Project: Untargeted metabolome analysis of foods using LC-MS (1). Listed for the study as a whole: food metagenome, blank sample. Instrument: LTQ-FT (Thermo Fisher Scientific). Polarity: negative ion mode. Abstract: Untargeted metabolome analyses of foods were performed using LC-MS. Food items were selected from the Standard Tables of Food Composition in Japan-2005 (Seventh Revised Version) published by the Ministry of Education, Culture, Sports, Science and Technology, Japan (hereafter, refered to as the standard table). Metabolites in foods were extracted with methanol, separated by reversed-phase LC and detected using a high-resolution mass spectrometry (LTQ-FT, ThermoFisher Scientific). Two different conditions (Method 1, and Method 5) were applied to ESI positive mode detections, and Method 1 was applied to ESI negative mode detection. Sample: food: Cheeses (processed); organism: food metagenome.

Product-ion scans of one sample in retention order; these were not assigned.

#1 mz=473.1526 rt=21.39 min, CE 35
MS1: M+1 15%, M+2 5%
strong (>30%): 343.350 358.285 455.275
medium (5-30%): 229.095 243.174 314.311 325.222 344.300 357.393 411.222 429.305 454.273 456.377
weak (<5%): 228.136 313.184 326.177 339.283 340.260

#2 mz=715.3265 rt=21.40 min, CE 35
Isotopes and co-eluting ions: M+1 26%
strong (>30%): 697.382
medium (5-30%): 339.321 357.267 454.266 586.378 600.524 679.346 698.437
weak (<5%): 242.161 436.293 568.358 582.434 583.277 680.396

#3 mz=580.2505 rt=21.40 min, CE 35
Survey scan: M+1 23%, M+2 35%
strong (>30%): 518.159 544.447 561.059 562.094 564.233 571.238
medium (5-30%): 264.113 382.221 430.494 434.485 449.534 451.431 482.521 490.452 536.444 542.178 549.603 550.420

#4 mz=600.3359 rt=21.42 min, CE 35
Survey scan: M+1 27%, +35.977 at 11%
strong (>30%): 241.148 340.246 583.343
medium (5-30%): 197.208 224.213 243.218 244.234 358.380 453.442 565.270 582.407
weak (<5%): 321.231 471.454 486.328 537.522 556.128 557.160 562.073

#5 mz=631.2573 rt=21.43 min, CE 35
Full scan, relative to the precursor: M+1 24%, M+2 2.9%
strong (>30%): 597.445 613.321 614.381
medium (5-30%): 467.319 595.335 596.340
weak (<5%): 369.331 468.315

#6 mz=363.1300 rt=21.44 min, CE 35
strong (>30%): 319.196
medium (5-30%): 302.090 346.205
weak (<5%): 148.013 329.264

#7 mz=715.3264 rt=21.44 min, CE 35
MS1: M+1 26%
strong (>30%): 697.389
medium (5-30%): 339.303 357.404 454.258 600.423 679.309 680.434 698.456
weak (<5%): 568.612 582.379 586.333

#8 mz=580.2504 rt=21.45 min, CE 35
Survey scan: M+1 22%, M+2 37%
strong (>30%): 264.129 450.503 482.448 494.528 533.793 561.254 562.601
medium (5-30%): 284.342 377.081 381.764 405.248 460.287 464.386 493.381 511.343 536.254 544.353 551.293

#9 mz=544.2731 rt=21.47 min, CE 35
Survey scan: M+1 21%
strong (>30%): 415.309 527.349
medium (5-30%): 241.098 284.179 370.222 397.258 398.382 499.348 502.362 526.359
weak (<5%): 180.164 353.383 509.323

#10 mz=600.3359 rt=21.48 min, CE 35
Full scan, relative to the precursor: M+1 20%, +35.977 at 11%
strong (>30%): 241.218 243.172 340.336 583.471
medium (5-30%): 197.207 224.102 259.175 358.258 453.493 469.380 479.524 486.206 556.316 582.467
weak (<5%): 195.149 244.149 538.479 577.034

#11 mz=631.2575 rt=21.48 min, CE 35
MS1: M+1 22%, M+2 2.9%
strong (>30%): 597.389 613.357 614.350
medium (5-30%): 595.329 596.310
weak (<5%): 369.236 467.294 468.277

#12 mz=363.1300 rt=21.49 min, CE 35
strong (>30%): 319.142
medium (5-30%): 302.206
weak (<5%): 148.036 170.021 249.121 285.149 345.291 346.132
